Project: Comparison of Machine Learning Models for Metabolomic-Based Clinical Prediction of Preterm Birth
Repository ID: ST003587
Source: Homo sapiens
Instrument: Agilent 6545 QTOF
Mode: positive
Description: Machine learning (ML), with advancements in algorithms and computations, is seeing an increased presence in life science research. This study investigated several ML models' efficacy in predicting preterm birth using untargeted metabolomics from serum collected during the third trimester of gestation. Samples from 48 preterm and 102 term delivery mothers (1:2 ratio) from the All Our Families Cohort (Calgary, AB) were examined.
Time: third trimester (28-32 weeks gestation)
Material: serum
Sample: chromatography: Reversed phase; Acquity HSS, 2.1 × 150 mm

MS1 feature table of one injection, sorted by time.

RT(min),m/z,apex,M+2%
1.09,133.105,1.2e3,-
1.09,276.143,8.0e2,-
1.10,192.086,2.6e3,-
1.10,294.153,1.5e3,-
1.10,70.065,9.9e2,-
1.11,222.096,7.5e2,-
1.12,154.047,3.0e3,-
1.12,100.075,1.1e3,-
1.13,153.065,1.0e3,-
1.15,224.936,9.1e2,-
1.15,98.984,1.8e3,-
1.16,261.021,2.5e3,-
1.16,223.048,1.5e3,-
1.16,182.950,1.5e3,-
1.16,202.059,1.1e3,-
1.17,172.956,1.1e3,-
1.17,249.107,8.6e2,-
1.18,131.929,2.3e3,-
1.18,133.926,7.7e2,-
1.18,156.036,2.9e3,-
1.18,114.024,1.6e3,-
1.19,103.022,3.8e3,-
1.19,209.059,2.8e3,-
1.19,238.013,2.5e3,-
1.19,112.990,1.4e3,-
1.19,94.017,8.0e2,-
1.20,104.039,1.2e3,-
1.20,112.530,3.8e3,-
1.20,120.014,7.5e2,-
1.21,157.083,2.5e3,-
1.21,188.000,2.0e3,-
1.21,269.053,4.4e3,-
1.21,66.004,2.2e3,-
1.21,86.517,1.8e3,-
1.21,81.009,1.2e3,-
1.21,137.019,1.1e3,-
1.22,215.069,3.9e3,-
1.22,191.971,1.2e3,-
1.22,147.030,1.1e3,-
1.22,193.997,9.9e2,-
1.23,136.048,1.8e3,-
1.23,158.044,1.4e3,-
1.23,286.044,7.4e2,-
1.23,113.963,5.0e3,-
1.23,192.979,4.3e3,10
1.23,89.507,2.9e3,-
1.23,132.987,1.5e3,-
1.23,94.504,1.4e3,-
1.23,132.003,1.2e3,-
1.24,158.962,1.8e3,-
1.24,270.107,1.3e3,-
1.25,324.127,1.2e3,-
1.25,196.042,1.2e3,-
1.25,313.079,1.2e3,-
1.25,162.050,7.9e2,-
1.25,219.083,3.4e3,12
1.25,240.083,1.5e3,-
1.25,209.089,1.3e3,-
1.26,302.120,5.3e3,-
1.26,291.067,4.5e3,-
1.26,230.063,2.2e3,-
1.26,299.028,2.1e3,-
1.26,293.169,2.1e3,-
1.26,203.138,2.1e3,-
1.26,231.046,1.8e3,-
1.26,318.078,1.7e3,-
1.26,116.106,1.6e3,-
1.26,284.169,1.5e3,-
1.26,233.099,1.5e3,-
1.26,234.098,1.4e3,-
1.26,126.065,1.3e3,-
1.26,167.089,1.2e3,-
1.26,227.103,1.2e3,-
1.26,142.086,1.2e3,-
1.26,308.132,1.2e3,-
1.26,224.059,8.7e2,-
1.26,285.179,7.7e2,-
1.26,158.117,3.8e3,-
1.26,104.052,3.5e3,-
1.26,110.059,3.0e3,-
1.26,102.127,2.6e3,-
1.26,190.053,2.4e3,-
1.26,219.098,2.1e3,-
1.26,305.083,2.1e3,-
1.26,172.096,2.0e3,-
1.26,228.122,1.7e3,-
1.26,102.055,1.6e3,-
1.26,84.044,1.4e3,-
1.26,184.107,1.4e3,-
1.26,288.143,1.3e3,-
1.26,98.096,1.2e3,-
1.26,210.111,1.2e3,-
1.26,170.081,1.2e3,-
1.26,214.122,1.2e3,-
1.26,201.122,1.1e3,-
1.26,139.050,1.1e3,-
1.26,128.106,1.1e3,-
1.26,181.097,1.1e3,-
1.26,112.049,1.0e3,-
1.26,250.127,1.0e3,-
1.26,222.131,9.8e2,-
1.26,248.112,9.8e2,-
1.26,190.143,9.7e2,-
1.26,94.040,9.4e2,-
1.26,168.101,9.3e2,-
1.26,132.065,9.2e2,-
1.26,315.001,8.9e2,-
1.26,102.091,8.3e2,-
1.26,332.127,8.1e2,-
1.26,219.133,7.6e2,-
1.27,232.117,4.2e3,-
1.27,148.096,3.8e3,-
1.27,124.075,3.6e3,-
1.27,96.044,3.4e3,-
1.27,153.064,3.2e3,-
1.27,244.125,3.1e3,-
1.27,162.076,2.9e3,-
1.27,312.110,2.7e3,-
1.27,216.122,2.7e3,-
1.27,156.076,2.7e3,-
1.27,128.070,2.6e3,-
1.27,299.195,2.4e3,-
1.27,138.090,2.1e3,-
1.27,156.101,2.1e3,-
1.27,152.069,2.1e3,-
1.27,204.124,1.9e3,-
1.27,214.107,1.9e3,-
1.27,100.075,1.8e3,-
1.27,326.122,1.8e3,-
1.27,273.093,1.7e3,-
1.27,172.133,1.7e3,-
1.27,146.117,1.7e3,-
1.27,200.104,1.6e3,-
1.27,153.040,1.6e3,-
1.27,337.145,1.5e3,-
1.27,110.070,1.5e3,-
1.27,191.019,1.5e3,-
1.27,267.057,1.4e3,-
1.27,381.135,1.3e3,-
1.27,187.109,1.3e3,-
1.27,259.127,1.2e3,-
1.27,405.025,1.2e3,-
1.27,178.086,1.2e3,-
1.27,357.164,1.2e3,-
1.27,200.126,1.1e3,-
1.27,318.118,1.1e3,-
1.27,227.139,1.1e3,-
1.27,246.097,1.1e3,-
1.27,292.137,1.1e3,-
1.27,386.200,1.1e3,-
1.27,328.221,1.0e3,-
1.27,323.194,1.0e3,-
1.27,234.132,1.0e3,-
1.27,226.045,1.0e3,-
1.27,340.149,9.4e2,-
1.27,211.107,9.2e2,-
1.27,208.066,9.1e2,-
1.27,233.117,9.1e2,-
1.27,214.142,8.9e2,-
1.27,260.043,8.7e2,-
1.27,256.029,8.7e2,-
1.27,339.138,8.3e2,-
1.27,310.146,8.1e2,-
1.27,108.080,7.6e2,-
1.27,252.987,7.6e2,-
1.27,366.114,7.5e2,-
1.27,177.099,7.5e2,-
1.27,103.054,7.4e2,-
1.28,205.067,5.3e3,-
1.28,214.068,5.0e3,-
1.28,154.085,4.0e3,-
1.28,204.063,3.3e3,-
1.28,241.154,3.1e3,-
1.28,176.091,3.0e3,-
1.28,236.998,3.0e3,-
1.28,152.031,2.9e3,-
1.28,124.086,2.8e3,-
1.28,180.101,2.6e3,-
1.28,260.111,2.5e3,-
1.28,242.100,2.5e3,-
1.28,186.148,2.5e3,-
1.28,198.112,2.4e3,-
1.28,156.063,2.3e3,-
1.28,226.106,2.3e3,-
1.28,160.106,2.1e3,-
1.28,208.153,2.1e3,-
1.28,184.058,2.1e3,-
1.28,247.078,2.0e3,-
1.28,297.179,1.9e3,-
1.28,114.054,1.4e3,-
1.28,206.138,1.4e3,-
1.28,179.081,1.3e3,-
1.28,56.049,1.1e3,-
1.28,206.102,1.1e3,-
1.28,323.027,1.1e3,-
1.28,143.117,1.1e3,-
1.28,226.068,1.1e3,-
1.28,176.127,1.1e3,-
1.28,219.017,1.0e3,-
1.28,170.117,1.0e3,-
